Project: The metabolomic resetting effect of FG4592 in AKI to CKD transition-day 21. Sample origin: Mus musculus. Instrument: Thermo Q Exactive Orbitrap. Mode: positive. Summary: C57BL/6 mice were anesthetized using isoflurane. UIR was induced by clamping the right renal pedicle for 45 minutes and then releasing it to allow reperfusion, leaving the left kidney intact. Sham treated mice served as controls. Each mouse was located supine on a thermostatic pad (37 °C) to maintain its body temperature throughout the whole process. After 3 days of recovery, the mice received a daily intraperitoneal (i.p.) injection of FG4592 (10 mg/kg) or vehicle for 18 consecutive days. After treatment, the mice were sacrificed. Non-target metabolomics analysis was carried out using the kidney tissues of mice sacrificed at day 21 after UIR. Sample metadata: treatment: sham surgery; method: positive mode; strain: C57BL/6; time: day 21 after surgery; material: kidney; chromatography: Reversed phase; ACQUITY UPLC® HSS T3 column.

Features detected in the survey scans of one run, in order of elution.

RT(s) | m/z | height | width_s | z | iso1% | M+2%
354 | 302.2 | 1.2e6 | 5 | - | - | -
354 | 114.1 | 6.9e5 | 23 | 1 | 15 | -
354 | 423.2 | 4.7e5 | 9 | 1 | 18 | -
354 | 99.1 | 2.7e5 | 8 | - | - | -
356 | 137.0 | 3.0e6 | 6 | 1 | 3 | 5
356 | 101.1 | 1.9e6 | 14 | 1 | 5 | 6
356 | 151.1 | 4.5e5 | 15 | - | - | -
356 | 138.0 | 3.9e5 | 9 | - | - | -
356 | 251.1 | 3.8e5 | 6 | - | - | -
357 | 205.1 | 2.6e6 | 12 | - | - | -
357 | 127.0 | 1.5e6 | 11 | - | - | -
357 | 194.1 | 1.3e6 | 11 | - | - | -
357 | 98.5 | 1.2e6 | 40 | - | - | -
357 | 136.1 | 7.9e5 | 18 | - | - | -
357 | 129.1 | 7.2e5 | 6 | - | - | -
357 | 297.1 | 6.9e5 | 6 | 1 | 16 | -
357 | 114.1 | 5.1e5 | 23 | - | - | -
357 | 171.1 | 2.4e5 | 48 | - | - | -
359 | 171.1 | 2.3e6 | 12 | - | - | -
359 | 101.1 | 1.8e6 | 6 | 1 | 5 | -
359 | 130.1 | 7.0e5 | 21 | - | - | -
359 | 158.1 | 5.8e5 | 21 | - | - | -
359 | 160.1 | 3.4e5 | 52 | - | - | -
359 | 110.5 | 2.8e5 | 12 | - | - | -
359 | 403.2 | 2.8e5 | 6 | - | - | -
359 | 137.1 | 2.6e5 | 9 | - | - | -
359 | 268.1 | 2.5e5 | 111 | - | - | -
360 | 280.1 | 1.7e6 | 9 | 1 | 24 | -
360 | 195.1 | 1.7e6 | 6 | - | - | -
360 | 111.1 | 1.1e6 | 11 | - | - | -
360 | 183.0 | 1.0e6 | 6 | - | - | -
360 | 312.1 | 7.9e5 | 6 | - | - | -
360 | 129.1 | 7.7e5 | 20 | - | - | -
360 | 252.1 | 7.5e5 | 6 | - | - | -
360 | 167.1 | 4.6e5 | 17 | - | - | -
360 | 227.1 | 4.2e5 | 6 | - | - | -
360 | 140.1 | 4.1e5 | 41 | - | - | -
360 | 226.1 | 3.6e5 | 6 | - | - | -
360 | 180.1 | 2.8e5 | 8 | - | - | -
360 | 185.1 | 2.2e5 | 24 | - | - | -
362 | 195.1 | 1.9e6 | 8 | - | - | -
362 | 240.2 | 1.8e6 | 8 | 1 | 5 | -
362 | 127.0 | 1.5e6 | 26 | - | - | -
362 | 342.1 | 7.7e5 | 6 | - | - | -
362 | 217.1 | 5.7e5 | 8 | 1 | 12 | 25
362 | 250.0 | 3.2e5 | 6 | - | - | -
362 | 155.1 | 2.4e5 | 18 | - | - | -
362 | 153.1 | 2.1e5 | 14 | - | - | -
362 | 273.2 | 2.1e5 | 9 | - | - | -
363 | 382.1 | 3.4e6 | 9 | 1 | 20 | -
363 | 258.1 | 4.4e5 | 8 | - | - | -
363 | 237.2 | 3.9e5 | 26 | - | - | -
363 | 119.1 | 3.6e5 | 36 | - | - | -
363 | 246.2 | 3.0e5 | 5 | - | - | -
363 | 140.1 | 2.9e5 | 12 | - | - | -
363 | 289.1 | 2.9e5 | 6 | - | - | -
363 | 110.1 | 2.8e5 | 339 | - | - | -
365 | 324.2 | 3.6e6 | 6 | - | - | -
365 | 202.1 | 3.4e6 | 6 | 1 | 8 | -
365 | 128.1 | 1.4e6 | 9 | - | - | -
365 | 359.1 | 5.5e5 | 5 | - | - | -
365 | 188.1 | 4.5e5 | 8 | - | - | -
365 | 462.2 | 3.6e5 | 7 | - | - | -
365 | 208.1 | 3.4e5 | 11 | - | - | -
365 | 139.0 | 3.0e5 | 26 | - | - | -
365 | 160.1 | 3.0e5 | 74 | - | - | -
365 | 252.2 | 2.5e5 | 24 | - | - | -
366 | 205.1 | 2.5e6 | 5 | 1 | 11 | -
366 | 171.1 | 2.3e6 | 7 | 1 | 12 | 6
366 | 101.1 | 1.9e6 | 9 | - | - | -
366 | 184.2 | 9.2e5 | 6 | - | - | -
366 | 196.1 | 7.1e5 | 7 | 1 | 20 | -
366 | 279.1 | 5.6e5 | 15 | - | - | -
366 | 132.1 | 4.4e5 | 23 | - | - | -
366 | 203.1 | 3.9e5 | 6 | - | - | -
366 | 187.1 | 3.3e5 | 18 | - | - | -
366 | 192.1 | 2.9e5 | 18 | - | - | -
366 | 230.1 | 2.7e5 | 7 | - | - | -
366 | 137.1 | 2.4e5 | 7 | - | - | -
368 | 166.1 | 1.8e6 | 23 | 1 | 20 | 11
368 | 127.0 | 1.4e6 | 28 | - | - | -
368 | 116.1 | 1.1e6 | 32 | - | - | -
368 | 318.2 | 5.6e5 | 6 | - | - | -
368 | 138.1 | 4.5e5 | 21 | - | - | -
368 | 158.0 | 3.0e5 | 279 | - | - | -
368 | 163.0 | 2.7e5 | 119 | - | - | -
368 | 125.1 | 2.6e5 | 23 | - | - | -
368 | 208.1 | 2.4e5 | 7 | - | - | -
368 | 133.1 | 2.4e5 | 12 | - | - | -
368 | 155.1 | 2.3e5 | 32 | - | - | -
368 | 156.1 | 2.3e5 | 15 | - | - | -
369 | 205.1 | 2.5e6 | 6 | 1 | 14 | -
369 | 243.2 | 2.4e6 | 6 | - | - | -
369 | 485.4 | 1.6e6 | 6 | - | - | -
369 | 144.1 | 9.4e5 | 14 | 1 | 8 | -
369 | 158.1 | 5.9e5 | 26 | - | - | -
369 | 341.0 | 2.2e5 | 6 | - | - | -
371 | 324.2 | 3.6e6 | 12 | - | - | -
371 | 178.1 | 8.0e5 | 6 | 1 | 11 | 23
371 | 114.1 | 6.7e5 | 18 | 1 | 12 | -
